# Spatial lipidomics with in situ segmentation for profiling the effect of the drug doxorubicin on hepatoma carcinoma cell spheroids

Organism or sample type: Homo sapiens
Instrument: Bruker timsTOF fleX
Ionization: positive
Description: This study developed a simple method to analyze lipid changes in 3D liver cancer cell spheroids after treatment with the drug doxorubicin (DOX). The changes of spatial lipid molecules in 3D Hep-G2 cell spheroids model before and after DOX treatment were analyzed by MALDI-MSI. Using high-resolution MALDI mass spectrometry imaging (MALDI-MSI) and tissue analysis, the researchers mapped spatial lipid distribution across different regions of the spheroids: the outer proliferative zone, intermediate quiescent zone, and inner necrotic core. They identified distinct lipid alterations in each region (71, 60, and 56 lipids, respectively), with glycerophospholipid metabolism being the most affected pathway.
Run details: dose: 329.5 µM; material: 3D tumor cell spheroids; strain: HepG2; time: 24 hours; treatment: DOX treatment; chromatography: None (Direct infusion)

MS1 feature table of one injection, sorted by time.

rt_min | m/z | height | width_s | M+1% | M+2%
4.31 | 760.575 | 1.8e4 | 2 | 44 | 11
4.31 | 732.544 | 1.5e4 | 2 | 48 | 22
4.31 | 786.590 | 1.4e4 | 2 | 50 | 17
4.31 | 758.559 | 1.1e4 | 2 | 46 | -
4.31 | 782.557 | 7.1e3 | 2 | 49 | -
4.31 | 361.967 | 5.6e3 | 1 | 35 | -
4.31 | 808.572 | 5.5e3 | 2 | 48 | -
4.31 | 706.529 | 4.1e3 | 2 | 42 | -
4.32 | 273.036 | 1.5e4 | 0 | 14 | -
4.35 | 395.111 | 6.9e3 | 1 | 14 | 4
4.35 | 527.152 | 4.4e3 | 1 | 18 | 6
4.35 | 261.084 | 4.8e3 | 1 | 8 | 7
4.35 | 239.102 | 4.2e3 | 1 | 9 | 6
4.35 | 433.233 | 3.9e3 | 1 | 40 | 12
4.36 | 361.967 | 1.0e4 | 1 | 39 | 5
4.36 | 357.973 | 3.9e3 | 1 | 25 | 20
4.37 | 366.104 | 1.8e4 | 1 | 22 | -
4.37 | 395.111 | 4.4e3 | 1 | - | -
4.38 | 732.544 | 1.0e4 | 0 | 44 | -
4.38 | 361.967 | 6.5e3 | 0 | 37 | -
4.38 | 761.578 | 5.2e3 | 0 | 24 | -
4.38 | 274.039 | 4.9e3 | 0 | - | -
4.39 | 760.575 | 1.2e4 | 1 | - | -
4.39 | 758.560 | 9.0e3 | 1 | 39 | -
4.39 | 786.590 | 8.2e3 | 1 | 51 | -
4.39 | 433.233 | 4.0e3 | 1 | 38 | -
4.40 | 366.104 | 1.5e4 | 1 | 23 | 4
4.40 | 395.111 | 6.3e3 | 0 | 17 | 6
4.41 | 361.967 | 4.4e3 | 0 | - | -
4.42 | 273.035 | 1.8e4 | 0 | 16 | -
4.42 | 433.233 | 4.4e3 | 0 | 34 | -
4.43 | 760.575 | 2.0e4 | 2 | 46 | -
4.43 | 732.544 | 1.7e4 | 2 | 44 | 22
4.43 | 786.590 | 1.6e4 | 2 | 49 | 22
4.43 | 758.559 | 1.3e4 | 2 | 50 | -
4.43 | 361.967 | 5.5e3 | 1 | - | -
4.43 | 706.528 | 4.4e3 | 2 | 41 | 8
4.43 | 784.572 | 3.8e3 | 2 | 47 | -
4.43 | 782.557 | 8.1e3 | 3 | 43 | -
4.43 | 808.572 | 6.4e3 | 2 | 46 | -
4.43 | 754.526 | 5.1e3 | 2 | 43 | -
4.43 | 780.541 | 4.4e3 | 2 | 43 | -
4.46 | 395.111 | 7.5e3 | 1 | 15 | -
4.47 | 527.152 | 4.4e3 | 1 | 22 | 6
4.47 | 261.084 | 4.4e3 | 0 | - | -
4.47 | 239.103 | 3.9e3 | 1 | 11 | 6
4.47 | 760.575 | 1.5e4 | 1 | 46 | 12
4.47 | 361.967 | 1.2e4 | 1 | 36 | 8
4.47 | 732.544 | 1.2e4 | 1 | 45 | 20
4.47 | 786.590 | 1.0e4 | 1 | 46 | 19
4.47 | 758.560 | 8.0e3 | 1 | 47 | -
4.47 | 433.233 | 5.6e3 | 1 | 34 | 11
4.47 | 344.965 | 4.6e3 | 1 | 18 | -
4.47 | 357.973 | 4.2e3 | 1 | 25 | 20
4.49 | 395.111 | 5.6e3 | 2 | - | -
4.50 | 361.967 | 5.8e3 | 1 | - | -
4.50 | 433.233 | 4.2e3 | 1 | 32 | -
4.52 | 273.035 | 1.4e4 | 1 | 18 | -
4.52 | 732.544 | 1.0e4 | 1 | 45 | -
4.53 | 759.563 | 3.8e3 | 1 | - | -
4.54 | 786.590 | 1.1e4 | 1 | - | -
4.54 | 273.036 | 1.1e4 | 0 | 18 | -
4.54 | 361.967 | 3.9e3 | 0 | - | -
4.55 | 760.575 | 1.6e4 | 1 | - | -
4.55 | 787.594 | 6.0e3 | 1 | - | -
4.55 | 758.560 | 8.2e3 | 1 | - | -
4.55 | 782.557 | 8.0e3 | 1 | 49 | -
4.55 | 808.573 | 6.5e3 | 1 | 50 | -
4.55 | 754.526 | 5.1e3 | 1 | - | -
4.55 | 780.541 | 3.9e3 | 1 | 47 | -
4.56 | 273.035 | 1.7e4 | 1 | 18 | -
4.56 | 761.579 | 7.4e3 | 1 | 25 | -
4.56 | 361.967 | 4.1e3 | 1 | - | -
4.58 | 395.111 | 7.5e3 | 1 | 16 | -
4.58 | 261.084 | 4.6e3 | 1 | 11 | 7
4.58 | 527.151 | 4.5e3 | 1 | 19 | 7
4.59 | 239.102 | 4.7e3 | 1 | 14 | 5
4.59 | 361.967 | 1.2e4 | 1 | 37 | 7
4.59 | 761.579 | 5.9e3 | 1 | 26 | 5
4.59 | 433.233 | 5.4e3 | 1 | 38 | -
4.59 | 787.594 | 4.2e3 | 1 | - | -
4.59 | 247.084 | 4.2e3 | 0 | 14 | -
4.59 | 344.965 | 3.9e3 | 1 | 23 | -
4.61 | 527.151 | 4.1e3 | 1 | 20 | -
4.61 | 395.111 | 5.9e3 | 2 | 13 | 4
4.62 | 273.035 | 2.1e4 | 1 | 18 | 3
4.62 | 760.574 | 1.2e4 | 1 | 44 | -
4.62 | 732.544 | 1.1e4 | 1 | 44 | -
4.62 | 786.590 | 8.6e3 | 1 | 54 | 20
4.62 | 758.559 | 7.5e3 | 1 | 52 | -
4.64 | 273.036 | 1.5e4 | 0 | 17 | 3
4.64 | 782.557 | 8.5e3 | 1 | 46 | -
4.64 | 361.967 | 3.8e3 | 0 | 38 | -
4.64 | 760.575 | 1.4e4 | 1 | 45 | 13
4.64 | 786.590 | 9.9e3 | 1 | - | -
4.64 | 758.559 | 9.2e3 | 1 | 44 | -
4.65 | 732.544 | 1.3e4 | 1 | 42 | -
4.65 | 808.572 | 6.3e3 | 1 | - | -
4.65 | 754.526 | 5.9e3 | 1 | 48 | -
4.65 | 780.541 | 5.0e3 | 1 | 49 | -
4.65 | 787.594 | 4.8e3 | 1 | - | -
4.65 | 395.111 | 5.8e3 | 1 | 14 | 4
4.66 | 273.036 | 8.3e3 | 0 | 16 | -
4.69 | 433.233 | 3.8e3 | 1 | - | -
4.69 | 758.559 | 4.4e3 | 1 | - | -
4.69 | 361.967 | 4.6e3 | 1 | - | -
4.71 | 395.111 | 6.3e3 | 1 | 18 | -
4.71 | 527.151 | 4.3e3 | 1 | 23 | 6
4.71 | 239.102 | 4.0e3 | 1 | 13 | -
4.71 | 261.084 | 4.0e3 | 1 | 15 | 8
4.71 | 184.070 | 1.6e4 | 1 | 6 | 2
4.71 | 361.967 | 1.1e4 | 0 | 32 | 7
4.71 | 247.084 | 5.0e3 | 0 | - | -
4.71 | 433.233 | 4.7e3 | 0 | 32 | 13
4.71 | 357.972 | 3.8e3 | 0 | 28 | 18
4.73 | 395.111 | 8.4e3 | 1 | - | -
4.73 | 527.151 | 5.1e3 | 1 | 18 | 6
4.73 | 203.049 | 3.9e3 | 0 | - | -
4.73 | 381.074 | 3.8e3 | 1 | 16 | -
4.74 | 361.967 | 6.1e3 | 1 | 37 | -
4.75 | 760.575 | 1.3e4 | 1 | - | -
4.75 | 732.544 | 1.0e4 | 1 | - | -
4.76 | 761.579 | 7.1e3 | 1 | - | -
4.76 | 787.594 | 5.7e3 | 1 | 42 | -
4.76 | 706.529 | 3.9e3 | 2 | - | -
4.76 | 786.590 | 1.1e4 | 1 | - | -
4.76 | 758.559 | 9.8e3 | 1 | 49 | -
4.76 | 782.557 | 8.7e3 | 2 | 48 | -
4.76 | 808.572 | 7.4e3 | 1 | 45 | 29
4.76 | 754.526 | 6.3e3 | 1 | 43 | -
4.76 | 780.541 | 4.4e3 | 1 | 50 | -
4.77 | 733.548 | 5.5e3 | 1 | - | -
4.79 | 366.104 | 1.1e4 | 1 | - | -
4.79 | 395.111 | 4.4e3 | 1 | 15 | -
4.79 | 760.575 | 1.4e4 | 1 | 50 | 11
4.79 | 732.544 | 1.2e4 | 1 | 46 | -
4.79 | 786.590 | 1.1e4 | 1 | 51 | 22
4.79 | 758.560 | 9.1e3 | 1 | 47 | -
4.79 | 782.556 | 8.2e3 | 1 | 43 | -
4.79 | 808.573 | 6.6e3 | 1 | 53 | 29
4.79 | 754.525 | 5.4e3 | 1 | 46 | -
4.79 | 780.541 | 4.2e3 | 1 | 50 | -
4.79 | 273.035 | 8.2e3 | 1 | 16 | -
4.82 | 273.035 | 8.7e3 | 1 | - | -
4.83 | 395.111 | 8.0e3 | 1 | 14 | 5
4.83 | 527.152 | 5.4e3 | 1 | 19 | 8
4.83 | 261.084 | 5.0e3 | 1 | 8 | -
4.83 | 239.102 | 4.6e3 | 1 | 16 | 7
4.83 | 283.066 | 3.7e3 | 1 | 10 | -
4.84 | 273.035 | 1.3e4 | 1 | 17 | -
4.84 | 361.967 | 6.6e3 | 1 | 32 | 9
4.84 | 247.084 | 3.9e3 | 0 | 15 | -
4.85 | 395.111 | 5.5e3 | 1 | - | -
4.85 | 527.152 | 4.2e3 | 1 | 20 | -
4.86 | 184.070 | 1.9e4 | 1 | 7 | 2
4.87 | 361.967 | 4.7e3 | 1 | - | -
4.87 | 760.575 | 1.0e4 | 1 | 43 | 15
4.87 | 732.545 | 8.1e3 | 1 | 47 | 25
4.87 | 786.591 | 6.9e3 | 1 | 48 | 20
4.87 | 758.560 | 6.4e3 | 1 | 46 | -
4.87 | 382.820 | 4.4e3 | 0 | - | -
4.88 | 273.035 | 1.1e4 | 1 | - | -
4.89 | 732.544 | 1.1e4 | 1 | 44 | -
4.89 | 758.560 | 8.9e3 | 1 | 47 | -
4.90 | 754.526 | 6.2e3 | 1 | 40 | -
4.90 | 808.572 | 6.0e3 | 1 | 46 | -
4.90 | 395.111 | 5.3e3 | 0 | 13 | 5
4.90 | 780.542 | 4.8e3 | 1 | 46 | -
4.91 | 786.590 | 1.0e4 | 1 | 55 | 23
4.92 | 760.575 | 1.6e4 | 1 | 50 | 14
4.92 | 273.035 | 1.2e4 | 0 | 17 | -
4.93 | 782.557 | 9.6e3 | 2 | 45 | -
4.95 | 395.111 | 7.1e3 | 1 | 18 | 4
4.95 | 261.084 | 4.5e3 | 1 | 10 | -
4.95 | 239.102 | 4.9e3 | 1 | - | -
4.95 | 527.152 | 3.9e3 | 1 | 25 | 6
4.96 | 760.575 | 1.0e4 | 1 | - | -
4.96 | 732.544 | 7.5e3 | 1 | 46 | -
4.96 | 361.967 | 5.4e3 | 1 | 39 | 6
4.96 | 758.560 | 5.4e3 | 1 | - | -
4.97 | 527.151 | 4.6e3 | 1 | - | -
4.97 | 381.074 | 3.9e3 | 1 | 15 | -
4.98 | 395.111 | 6.4e3 | 2 | - | -
4.99 | 273.035 | 2.1e4 | 0 | 18 | 3
4.99 | 786.591 | 5.9e3 | 1 | - | -
4.99 | 761.579 | 4.8e3 | 1 | 27 | -
4.99 | 457.014 | 4.1e3 | 0 | - | -
5.00 | 273.035 | 9.2e3 | 1 | 14 | -
5.02 | 787.594 | 4.1e3 | 1 | - | -
5.02 | 184.070 | 2.2e4 | 1 | - | -
5.02 | 782.556 | 7.5e3 | 1 | 43 | -
5.02 | 754.526 | 5.4e3 | 1 | 41 | -
5.02 | 780.541 | 4.3e3 | 1 | 50 | -
5.03 | 273.036 | 1.5e4 | 0 | 16 | -
5.03 | 361.967 | 4.2e3 | 1 | - | -
5.03 | 732.544 | 1.3e4 | 1 | 47 | -
5.03 | 758.560 | 9.4e3 | 1 | 46 | -
5.03 | 754.526 | 5.7e3 | 1 | 44 | -
5.03 | 808.572 | 5.6e3 | 1 | - | -
5.03 | 780.541 | 4.8e3 | 1 | - | -
